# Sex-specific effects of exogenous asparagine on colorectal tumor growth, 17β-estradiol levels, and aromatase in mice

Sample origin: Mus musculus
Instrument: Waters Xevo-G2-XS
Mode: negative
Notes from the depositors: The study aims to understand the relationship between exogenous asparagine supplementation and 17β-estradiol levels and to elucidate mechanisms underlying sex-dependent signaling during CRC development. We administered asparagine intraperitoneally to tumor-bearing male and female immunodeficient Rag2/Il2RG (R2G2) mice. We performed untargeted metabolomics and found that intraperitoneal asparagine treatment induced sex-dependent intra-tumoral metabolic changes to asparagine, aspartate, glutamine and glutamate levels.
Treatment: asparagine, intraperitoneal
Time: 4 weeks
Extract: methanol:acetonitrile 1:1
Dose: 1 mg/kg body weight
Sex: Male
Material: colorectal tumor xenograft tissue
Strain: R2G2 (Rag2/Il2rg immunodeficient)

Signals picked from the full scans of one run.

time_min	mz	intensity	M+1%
0.42	409.224	3.1e3	-
0.42	491.316	2.7e3	39
0.42	367.045	1.9e3	-
0.42	453.285	1.8e3	-
0.42	263.127	1.4e3	-
0.42	177.028	1.4e3	-
0.42	242.010	8.2e3	-
0.42	253.016	7.9e3	-
0.42	328.975	2.0e3	-
0.42	162.053	1.9e3	-
0.42	863.535	1.1e3	-
0.42	558.257	1.1e3	-
0.43	188.003	6.5e3	-
0.43	805.506	4.7e3	53
0.43	136.997	3.2e3	-
0.43	827.491	2.2e3	-
0.43	328.979	2.1e3	-
0.43	459.226	1.9e3	-
0.43	338.039	1.6e3	-
0.43	233.011	1.3e3	-
0.43	900.497	1.3e3	-
0.43	437.218	2.7e3	-
0.43	495.316	2.3e3	35
0.43	627.333	2.0e3	-
0.43	605.353	1.6e3	-
0.43	163.012	1.4e3	-
0.43	422.008	1.3e3	-
0.43	201.036	1.1e3	-
0.43	786.497	1.1e3	-
0.43	724.977	1.1e3	-
0.44	340.309	7.5e3	-
0.44	791.493	6.4e3	48
0.44	678.310	4.3e3	-
0.44	700.291	2.9e3	-
0.44	507.309	2.7e3	35
0.44	407.184	2.7e3	34
0.44	687.371	2.7e3	42
0.44	455.266	2.4e3	-
0.44	431.224	2.1e3	-
0.44	591.336	2.0e3	-
0.44	205.009	2.0e3	-
0.44	134.005	1.9e3	-
0.44	500.135	1.9e3	-
0.44	920.520	1.4e3	48
0.44	442.970	1.2e3	-
0.44	373.157	1.1e3	-
0.44	665.390	4.7e3	-
0.44	777.478	4.7e3	46
0.44	740.518	4.4e3	46
0.44	738.499	3.9e3	45
0.44	403.192	3.1e3	28
0.44	799.462	3.0e3	53
0.44	574.187	2.1e3	-
0.44	613.318	1.9e3	51
0.44	392.974	1.9e3	-
0.44	132.042	1.6e3	-
0.44	410.160	1.6e3	-
0.44	359.141	1.5e3	-
0.44	814.484	1.4e3	-
0.44	577.319	1.4e3	-
0.44	225.057	1.2e3	-
0.44	317.177	1.1e3	-
0.44	828.506	1.1e3	-
0.45	481.297	1.1e4	31
0.45	637.357	8.0e3	34
0.45	277.142	7.2e3	19
0.45	651.374	6.8e3	42
0.45	513.307	5.3e3	30
0.45	673.359	4.0e3	46
0.45	560.171	3.7e3	31
0.45	393.170	3.1e3	-
0.45	446.994	2.2e3	-
0.45	501.312	2.1e3	-
0.45	599.308	1.8e3	-
0.45	345.127	1.7e3	-
0.45	785.447	1.5e3	-
0.45	476.978	1.3e3	-
0.45	170.002	1.1e3	-
0.45	659.343	5.8e3	41
0.45	623.342	4.6e3	-
0.45	645.325	4.2e3	38
0.45	197.025	3.7e3	-
0.45	546.157	3.0e3	36
0.45	631.308	1.7e3	-
0.45	396.143	1.6e3	-
0.45	527.322	1.3e3	-
0.45	763.466	1.2e3	-
0.45	625.338	1.1e3	-
0.46	144.990	6.9e3	-
0.46	239.995	5.8e3	-
0.46	297.459	5.3e3	-
0.46	342.979	3.5e3	-
0.46	426.982	1.6e3	-
0.46	292.980	7.9e3	-
0.46	281.141	7.1e3	-
0.46	792.506	3.2e3	74
0.46	160.039	2.7e3	-
0.46	557.331	2.6e3	-
0.46	772.488	2.4e3	-
0.46	774.502	2.2e3	-
0.46	749.497	2.2e3	-
0.46	776.518	1.8e3	-
0.46	499.295	1.5e3	-
0.46	870.521	1.4e3	-
0.47	697.477	6.5e3	49
0.47	699.492	6.5e3	46
0.47	376.983	2.5e3	-
0.47	816.515	2.5e3	-
0.47	255.066	2.4e3	-
0.47	271.118	2.0e3	-
0.47	351.989	1.5e3	-
0.47	377.234	1.2e3	-
0.47	294.982	1.1e4	-
0.47	242.982	9.0e3	-
0.47	529.302	4.9e3	-
0.47	808.490	4.1e3	51
0.47	726.509	3.6e3	45
0.47	447.382	3.1e3	-
0.47	795.527	2.9e3	-
0.47	834.505	2.9e3	-
0.47	1191.913	2.8e3	-
0.47	1193.926	2.8e3	-
0.47	832.494	2.4e3	72
0.47	1179.914	2.3e3	-
0.47	497.293	2.3e3	-
0.47	836.518	1.9e3	-
0.47	835.519	1.7e3	-
0.48	1175.774	6.9e3	80
0.48	768.514	5.6e3	50
0.48	770.528	5.4e3	38
0.48	166.039	4.9e3	-
0.48	869.147	4.8e3	65
0.48	1169.117	3.4e3	66
0.48	405.266	3.3e3	-
0.48	236.093	2.2e3	-
0.48	766.499	2.2e3	-
0.48	767.498	1.7e3	-
0.48	961.736	1.6e3	-
0.48	1056.073	1.2e3	-
0.48	839.119	1.2e4	50
0.48	1013.100	8.9e3	58
0.48	915.066	6.9e3	63
0.48	683.095	5.5e3	-
0.48	422.973	3.5e3	-
0.48	301.991	2.9e3	-
0.48	931.704	2.7e3	-
0.48	1071.085	2.6e3	-
0.48	914.077	2.5e3	-
0.48	997.069	2.4e3	-
0.48	1039.184	2.4e3	-
0.48	742.498	2.4e3	-
0.48	1054.062	2.4e3	-
0.48	931.094	2.3e3	-
0.48	981.123	2.2e3	-
0.48	957.724	2.1e3	-
0.48	279.992	1.8e3	-
0.48	959.737	1.8e3	-
0.48	937.104	1.8e3	-
0.48	933.724	1.8e3	-
0.48	852.514	1.6e3	-
0.48	1147.082	1.5e3	-
0.49	687.518	1.2e4	44
0.49	797.111	1.1e4	46
0.49	685.507	1.1e4	41
0.49	842.094	9.5e3	45
0.49	671.522	8.5e3	38
0.49	759.041	8.4e3	65
0.49	669.082	7.9e3	42
0.49	711.518	6.3e3	53
0.49	713.531	6.3e3	49
0.49	669.506	6.1e3	-
0.49	705.561	5.6e3	44
0.49	918.087	5.5e3	52
0.49	699.514	5.4e3	55
0.49	170.983	5.0e3	-
0.49	773.092	4.4e3	53
0.49	1058.083	4.4e3	62
0.49	758.056	4.3e3	-
0.49	707.579	4.3e3	48
0.49	122.034	4.1e3	-
0.49	207.101	3.8e3	-
0.49	684.040	3.8e3	-
0.49	647.518	3.6e3	-
0.49	833.061	3.4e3	71
0.49	715.545	3.4e3	49
0.49	129.053	3.3e3	-
0.49	838.080	3.2e3	-
0.49	1073.067	3.1e3	71
0.49	1004.179	2.7e3	63
0.49	717.561	2.7e3	-
0.49	998.114	2.6e3	64
0.49	723.514	2.5e3	-
0.49	686.073	2.4e3	-
0.49	227.200	2.1e3	-
0.49	991.070	2.0e3	-
0.49	822.037	2.0e3	-
0.49	917.691	1.9e3	-
0.49	978.060	1.9e3	-
0.49	881.188	1.8e3	-
0.49	836.081	1.8e3	-
